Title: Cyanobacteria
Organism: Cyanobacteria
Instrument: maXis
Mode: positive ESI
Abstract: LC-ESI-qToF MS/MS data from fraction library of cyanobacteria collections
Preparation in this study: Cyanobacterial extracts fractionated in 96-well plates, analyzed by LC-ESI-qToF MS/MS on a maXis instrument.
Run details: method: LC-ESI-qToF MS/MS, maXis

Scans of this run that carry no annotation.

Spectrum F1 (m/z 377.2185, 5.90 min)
# s (over 33%)
160.125 223.136 235.093 265.140 289.150 315.191 333.241 334.209 359.218 360.219 361.239 375.214
# m (8 to 33%)
93.070 125.097 139.100 154.086 163.072 187.096 189.088 199.083 199.136 209.119 249.185 251.121 297.183 299.190 302.221 305.194 314.188 319.103 319.233 329.197 361.183 361.331 362.247 371.809

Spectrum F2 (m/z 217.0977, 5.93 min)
# s (over 33%)
107.049 113.983 120.035 124.025 126.061 126.092 129.057 145.059 145.100 153.055 172.005 172.081 178.088 179.082 181.131 182.064 186.919 193.102 199.148 199.994 201.104 204.978 206.957 214.110 215.088 215.125

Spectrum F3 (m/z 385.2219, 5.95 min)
# s (over 33%)
272.151 317.204 329.244 367.280 383.220
# m (8 to 33%)
125.024 131.086 135.063 139.075 151.075 163.111 175.149 189.141 191.020 203.144 205.123 231.088 232.115 239.092 251.087 257.197 306.175 308.195 309.244 321.144 333.130 337.125 341.140 346.246 351.230 351.278 354.044 368.234 370.073 371.223 383.179

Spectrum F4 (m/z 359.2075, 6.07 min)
# s (over 33%)
357.202
# m (8 to 33%)
119.092 151.111 156.139 157.102 158.966 162.101 167.074 169.102 173.101 201.051 203.147 220.936 231.098 238.130 239.126 241.152 255.178 273.193 287.197 288.132 288.923 291.190 293.126 293.187 295.184 297.182 299.106 313.180 315.191 316.156 326.131 339.136 344.234 351.178 357.400

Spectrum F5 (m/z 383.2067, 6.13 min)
# s (over 33%)
111.079 138.054 139.110 144.095 147.082 163.083 169.100 178.162 192.114 197.103 214.061 219.142 229.078 234.944 251.149 269.051 271.203 279.155 280.164 288.199 295.188 302.219 304.819 306.262 318.144 318.233 319.914 327.134 335.127 339.139 344.186 351.861 365.285 380.246 381.195 381.245

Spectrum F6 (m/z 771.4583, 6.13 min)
# s (over 33%)
254.095 393.235 395.183 401.233 408.331 421.101 486.159 769.419
# m (8 to 33%)
203.102 210.076 216.833 232.133 255.181 264.927 294.880 301.133 312.173 313.173 333.133 333.206 373.185 373.223 374.069 377.116 377.209 402.221 413.228 434.280 477.205 619.160 630.328 701.415 701.736 726.771 757.390 767.513

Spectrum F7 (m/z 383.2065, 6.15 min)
# s (over 33%)
107.084 112.088 144.074 147.118 159.119 166.075 185.100 195.093 197.125 209.102 216.115 225.155 228.190 275.870 280.162 281.161 311.024 326.113 333.711 335.221 339.212 362.808 381.251
# m (8 to 33%)
140.067 143.999 145.098 159.082 165.028 200.022 237.182 298.098 299.174 302.215 318.204 325.209 334.278

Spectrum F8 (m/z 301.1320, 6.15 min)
# s (over 33%)
223.111
# m (8 to 33%)
117.072 123.036 131.087 145.067 155.029 161.129 171.077 181.101 187.006 201.127 221.100 221.189 222.089 224.114 225.155 226.135 258.277 258.978 260.167 277.118 288.169

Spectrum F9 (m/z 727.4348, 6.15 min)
# s (over 33%)
327.181 401.226 402.224
# m (8 to 33%)
179.144 183.064 226.956 231.216 235.123 269.070 281.031 305.145 307.193 323.172 344.127 345.114 351.969 377.263 383.216 393.184 403.239 410.150 417.303 433.181 493.329 524.159 531.884 536.308 541.288 586.285 660.689 670.738 679.327 681.320 713.414 723.453 723.523

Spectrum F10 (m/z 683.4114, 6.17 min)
# s (over 33%)
401.227 402.228 448.187 679.505
# m (8 to 33%)
153.058 159.082 169.089 173.095 185.079 221.120 230.108 231.103 237.133 264.069 275.804 292.179 292.972 311.143 328.857 331.138 341.139 341.206 353.131 354.025 357.103 367.157 387.243 403.011 403.256 504.249 534.268 562.027 584.157 607.248 680.302 681.323

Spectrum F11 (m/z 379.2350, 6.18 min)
# s (over 33%)
279.158
# m (8 to 33%)
124.050 137.061 141.071 143.083 149.061 155.112 159.079 159.119 171.085 179.106 215.106 227.178 228.187 233.116 235.168 236.159 245.114 251.121 261.145 273.188 274.190 279.197 280.162 287.201 297.183 301.136 315.193 317.211 319.224 333.235 343.221 347.257 361.236 377.180 377.228

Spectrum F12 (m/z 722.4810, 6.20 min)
# s (over 33%)
129.993 137.092 145.103 193.080 193.125 217.135 243.134 247.205 285.116 316.152 317.232 333.224 347.217 355.243 357.219 361.225 365.189 367.165 368.417 375.996 386.234 401.223 404.239 406.302 407.129 444.148 447.244 448.382 454.224 498.230 500.307 533.294 553.244 561.320 705.482 720.335

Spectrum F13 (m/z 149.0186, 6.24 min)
# s (over 33%)
105.955 110.007 112.953 120.113 121.030 123.966 124.027 128.953 130.011 133.014 135.107 136.117 141.138 142.145
# m (8 to 33%)
94.065 102.091 120.080 132.013 133.961

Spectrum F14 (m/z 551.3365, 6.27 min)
# s (over 33%)
94.947 132.998 142.079 143.062 161.134 175.116 181.120 194.938 199.094 205.089 208.110 211.092 217.026 220.931 234.111 253.885 265.096 273.150 287.150 291.156 331.149 335.167 340.143 341.143 363.680 397.719 414.029 415.857 417.202 438.862 466.256 471.907 526.993 535.216 548.330 549.312

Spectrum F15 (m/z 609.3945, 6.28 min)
# s (over 33%)
315.194
# m (8 to 33%)
106.077 149.134 163.126 192.114 267.128 273.150 314.870 316.194 317.210 319.239 333.193 391.260 408.186 473.010 540.242 542.854 607.347 609.402
# w (up to 8%)
97.065 140.044 146.066 181.087 200.949 222.161 249.110 274.144 320.178 360.219 379.233 387.149 409.220 420.199 467.167 548.974 607.042

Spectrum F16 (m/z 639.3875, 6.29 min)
# s (over 33%)
127.048 151.043 163.072 166.095 175.078 177.125 179.072 217.998 227.127 241.161 244.119 247.127 248.134 273.148 319.160 331.177 332.198 333.203 347.161 347.220 348.222 349.173 351.173 359.221 362.224 367.314 391.142 434.839 489.266 513.263 520.325 533.294 567.312 612.167 636.448 636.704

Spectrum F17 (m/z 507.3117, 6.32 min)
# s (over 33%)
111.039 130.086 133.065 153.055 156.071 182.088 183.100 193.988 215.087 231.067 243.119 244.978 261.154 275.094 317.129 318.133 318.208 326.221 351.073 358.137 359.261 363.088 373.192 377.147 381.190 393.215 395.120 401.251 403.243 421.199 422.217 433.247 437.212 448.971 466.208 473.352

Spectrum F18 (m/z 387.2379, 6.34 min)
# s (over 33%)
385.235
# m (8 to 33%)
93.072 105.067 137.061 164.997 165.017 171.116 186.916 188.091 194.082 198.104 199.147 204.064 239.138 248.081 248.137 267.154 277.137 283.153 284.884 286.172 289.098 309.194 319.989 329.218 331.185 339.197 340.111 341.246 343.219 345.205 347.202 363.023 369.215 371.224 384.218

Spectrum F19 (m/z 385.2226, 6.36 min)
# s (over 33%)
383.219
# m (8 to 33%)
133.083 149.131 150.132 151.077 152.116 153.091 195.182 204.186 234.075 235.138 249.151 315.117 331.189 333.216 351.412 352.065
# w (up to 8%)
70.065 117.072 182.088 195.099 204.112 217.096 227.148 232.103 237.178 253.283 282.176 288.091 306.269 319.160 324.121 338.183 346.027 369.250 371.153

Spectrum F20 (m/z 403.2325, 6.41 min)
# s (over 33%)
401.228
# m (8 to 33%)
115.889 132.086 175.149 216.109 219.101 225.176 229.168 232.103 233.153 247.085 248.084 271.216 276.128 281.155 283.260 292.148 307.144 316.938 320.174 329.168 333.208 338.231 340.662 344.201 355.179 356.204 359.216 367.180 367.226 385.217 387.250 388.247 395.460 399.925 401.339

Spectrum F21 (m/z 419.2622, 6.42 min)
# s (over 33%)
119.090 123.080 151.075 175.075 185.095 193.085 207.092 216.924 219.119 223.124 225.092 239.169 248.147 250.041 275.123 275.200 277.111 277.144 289.129 293.137 294.152 295.116 301.191 311.158 313.176 331.265 333.133 333.165 340.240 349.081 358.251 359.228 370.893 382.161 401.243 417.143

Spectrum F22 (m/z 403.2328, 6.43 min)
# s (over 33%)
401.230
# m (8 to 33%)
233.115 355.180 385.229
# w (up to 8%)
121.101 131.007 145.134 151.075 153.003 171.111 173.122 189.099 203.144 210.118 216.016 229.159 234.120 237.111 257.147 273.104 277.217 290.070 301.176 304.242 315.155 316.177 323.197 327.192 330.161 333.278 334.176 342.063 359.219 370.245 381.115 396.216

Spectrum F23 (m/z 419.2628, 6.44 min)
# s (over 33%)
141.077 149.058 167.066 197.133 199.069 273.146 275.124 277.140 293.143 296.087 359.213 360.221 416.328
# m (8 to 33%)
105.069 117.068 128.057 160.128 165.130 175.088 197.088 199.091 205.086 214.908 220.098 224.209 235.117 247.141 283.086 305.110 317.189 335.192 345.147 395.222 406.109 417.157 417.236

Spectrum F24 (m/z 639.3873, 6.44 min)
# s (over 33%)
123.040 134.072 149.063 151.116 159.077 187.156 193.080 197.128 207.100 223.137 229.159 245.121 249.112 249.930 261.109 262.113 294.904 295.198 301.170 315.190 331.188 333.213 334.184 337.148 344.227 355.176 361.236 371.165 373.215 425.232 431.240 451.192 504.151 508.270 515.321 605.273

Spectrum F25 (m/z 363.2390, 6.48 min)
# s (over 33%)
117.070 125.095 140.004 145.100 155.088 171.116 173.103 175.149 183.137 184.973 185.117 193.122 200.152 213.130 217.123 227.182 233.111 255.174 256.145 258.111 261.946 262.052 269.181 273.193 285.190 286.315 293.068 301.181 305.010 315.189 317.206 323.201 335.222 360.216 361.201 361.229

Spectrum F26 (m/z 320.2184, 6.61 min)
# s (over 33%)
105.073 106.075 142.979 145.097 160.097 160.132 173.140 185.921 202.996 211.109 214.095 224.051 224.080 225.089 240.110 241.102 242.049 244.072 247.094 259.205 271.124 277.160 277.197 279.245 281.201 292.036 302.218 307.098 318.159

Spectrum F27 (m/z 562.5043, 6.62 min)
# s (over 33%)
270.314
# m (8 to 33%)
135.048 135.076 141.058 151.072 151.116 205.123 215.092 219.053 230.130 239.104 253.080 263.206 267.199 279.099 288.918 293.210 295.686 303.149 310.210 323.107 339.113 356.118 362.185 371.118 371.210 395.107 400.223 406.233 469.177 476.825 486.206 493.244 524.774 537.308 559.323

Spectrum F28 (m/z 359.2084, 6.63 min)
# s (over 33%)
95.054 109.061 121.099 131.086 132.104 145.095 158.964 159.084 161.098 170.061 191.105 194.784 203.184 205.160 207.011 215.142 217.120 219.139 221.153 246.188 253.143 259.211 267.274 268.130 271.199 273.219 288.111 293.146 299.150 315.211 317.161 326.799 331.185 336.180 339.095 357.203

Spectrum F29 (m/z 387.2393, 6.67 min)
# s (over 33%)
319.222 385.233
# m (8 to 33%)
105.067 121.101 124.082 185.134 191.094 198.023 211.078 215.145 219.095 223.129 229.018 231.137 234.093 235.139 251.128 267.130 277.144 279.232 283.097 285.230 305.224 311.205 320.225 334.151 337.243 343.190 357.189 363.206 367.222 375.695 377.132 379.229 385.164 385.291

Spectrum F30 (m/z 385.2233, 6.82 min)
# s (over 33%)
319.224 341.203 383.172 383.219
# m (8 to 33%)
97.085 111.043 122.108 123.082 148.086 153.095 161.134 177.088 177.117 189.094 197.047 205.118 209.865 224.105 229.144 234.089 252.100 277.234 278.298 279.109 280.954 287.102 295.085 295.218 310.168 317.030 323.197 333.297 338.176 342.807 353.711 364.250

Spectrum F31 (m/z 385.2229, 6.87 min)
# s (over 33%)
110.974 164.114 247.132 275.203 295.194 309.202 313.123 317.210 321.229 325.193 371.226 383.216
# m (8 to 33%)
117.070 119.021 153.092 167.066 179.071 187.112 189.001 191.083 196.101 234.090 234.901 237.151 245.031 245.077 246.085 271.167 299.233 306.279 341.253 342.199 368.325 382.204 383.332 383.364

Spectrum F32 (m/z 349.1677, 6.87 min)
# s (over 33%)
144.076 149.131 156.166 157.110 158.072 159.116 161.098 175.081 175.115 185.130 195.090 199.117 211.995 213.124 221.112 222.122 223.126 235.129 235.166 236.095 249.119 252.160 257.226 269.204 297.112 299.126 301.217 303.239 309.203 318.190 325.165 333.237 346.231 347.128 347.190 347.251

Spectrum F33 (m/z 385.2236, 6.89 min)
# s (over 33%)
309.201 317.207 319.223 383.219
# m (8 to 33%)
111.081 135.005 143.089 184.122 188.219 204.901 210.107 230.124 234.091 235.209 236.931 247.141 250.195 251.219 279.149 295.143 296.883 299.064 310.205 312.321 317.264 318.216 320.937 321.235 330.122 343.229 345.391 348.071 349.167 350.235 375.846 383.281

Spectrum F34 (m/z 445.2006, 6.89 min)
# s (over 33%)
340.145 341.146
# m (8 to 33%)
342.151
# w (up to 8%)
105.071 128.958 145.107 149.022 175.107 181.104 181.126 260.868 278.159 297.191 301.178 317.208 325.122 341.187 376.255 438.725 443.096

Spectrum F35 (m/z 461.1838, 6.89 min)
# s (over 33%)
356.117
# m (8 to 33%)
357.121 358.120 359.117
# w (up to 8%)
106.075 185.082 265.099 358.699

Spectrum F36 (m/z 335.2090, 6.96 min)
# s (over 33%)
233.115 234.118 275.162 317.212
# m (8 to 33%)
105.067 109.102 119.045 121.029 123.120 137.057 151.090 161.097 167.144 180.112 189.138 203.107 203.133 203.176 205.021 205.120 207.141 221.149 222.188 223.131 230.173 231.179 239.092 247.167 276.164 276.205 277.221 284.207 294.236 318.162 318.214 333.204

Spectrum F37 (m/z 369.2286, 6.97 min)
# s (over 33%)
123.082 177.125 181.118 226.951 246.145 286.948 300.891 303.202 306.217 319.669 320.232 321.133 324.331 326.214 328.695 333.239 341.107 352.171 366.243 367.342

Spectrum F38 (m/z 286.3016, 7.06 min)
# s (over 33%)
284.330
# m (8 to 33%)
48.047 101.000 105.065 118.030 119.018 153.080 163.111 166.974 173.129 184.119 185.060 187.148 190.929 198.101 199.176 201.124 201.169 205.197 206.011 220.934 223.004 229.195 241.087 241.195 244.257 248.799 263.924 267.193 268.301 270.247 271.114 284.291

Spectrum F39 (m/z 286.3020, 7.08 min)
# s (over 33%)
249.184 284.330
# m (8 to 33%)
113.095 127.149 146.118 159.119 160.082 161.101 163.082 163.143 169.042 171.945 182.879 203.187 205.152 207.026 209.153 217.199 224.176 226.893 227.187 229.213 243.246 250.192 253.147 255.145 255.829 268.330 277.215
# w (up to 8%)
149.092 151.145 156.096 165.130 220.931 227.010 247.204

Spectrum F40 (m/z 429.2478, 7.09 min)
# s (over 33%)
173.132 192.094 226.956 237.129 257.076 258.098 267.147 286.303 287.166 295.177 301.134 309.278 311.297 313.183 321.241 328.889 337.148 339.093 342.140 359.215 367.218 383.177 404.250 413.242 426.241 427.245 427.294 427.323
# m (8 to 33%)
313.132
